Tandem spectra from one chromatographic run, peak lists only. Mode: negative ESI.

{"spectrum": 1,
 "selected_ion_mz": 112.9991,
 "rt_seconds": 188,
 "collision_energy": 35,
 "data": [[68.995,100]]}

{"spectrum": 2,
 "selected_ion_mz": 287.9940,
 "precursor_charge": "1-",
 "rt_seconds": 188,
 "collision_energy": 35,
 "data": [[59.013,100],[60.017,8],[61.018,8],[205.971,6],[229.971,4]]}

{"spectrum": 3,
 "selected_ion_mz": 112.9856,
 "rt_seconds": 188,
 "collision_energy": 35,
 "data": [[68.995,100]]}

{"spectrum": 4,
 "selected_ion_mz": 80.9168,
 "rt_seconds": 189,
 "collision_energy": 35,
 "data": [[66.067,1],[80.916,100]]}

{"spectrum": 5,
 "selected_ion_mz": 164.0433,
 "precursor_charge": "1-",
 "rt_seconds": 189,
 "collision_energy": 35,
 "data": [[92.058,100],[117.020,6],[134.023,11]]}

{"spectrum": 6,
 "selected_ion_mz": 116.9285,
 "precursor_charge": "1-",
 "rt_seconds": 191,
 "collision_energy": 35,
 "data": [[100.926,100]]}

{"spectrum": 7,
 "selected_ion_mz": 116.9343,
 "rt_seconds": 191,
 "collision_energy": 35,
 "data": [[99.925,100]]}

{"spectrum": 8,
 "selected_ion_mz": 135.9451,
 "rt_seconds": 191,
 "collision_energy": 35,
 "data": [[109.942,100],[135.945,30]]}

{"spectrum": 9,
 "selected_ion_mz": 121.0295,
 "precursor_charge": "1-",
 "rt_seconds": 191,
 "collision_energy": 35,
 "data": [[59.014,100],[60.017,4],[61.018,33],[77.054,7],[92.026,5],[121.029,20]]}

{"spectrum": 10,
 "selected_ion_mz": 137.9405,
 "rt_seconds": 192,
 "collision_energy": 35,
 "data": [[111.937,100],[137.940,30]]}

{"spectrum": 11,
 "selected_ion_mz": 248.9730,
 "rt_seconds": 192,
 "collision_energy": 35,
 "data": [[61.988,3],[75.101,1],[79.957,1],[92.058,1],[93.987,1],[94.968,1],[114.847,1],[178.983,1],[184.001,2],[184.999,2],[202.928,1],[215.194,1],[248.973,100]]}

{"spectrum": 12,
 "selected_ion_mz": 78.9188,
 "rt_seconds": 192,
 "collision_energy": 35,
 "data": [[50.715,2],[70.018,1],[78.919,100]]}

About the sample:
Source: Homo sapiens
Instrument: Thermo Orbitrap Fusion Lumos Tribrid
Method: HILIC negative mode
Material: pre-infusion CD19 CAR-T cells
Clinical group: leukemia
Sample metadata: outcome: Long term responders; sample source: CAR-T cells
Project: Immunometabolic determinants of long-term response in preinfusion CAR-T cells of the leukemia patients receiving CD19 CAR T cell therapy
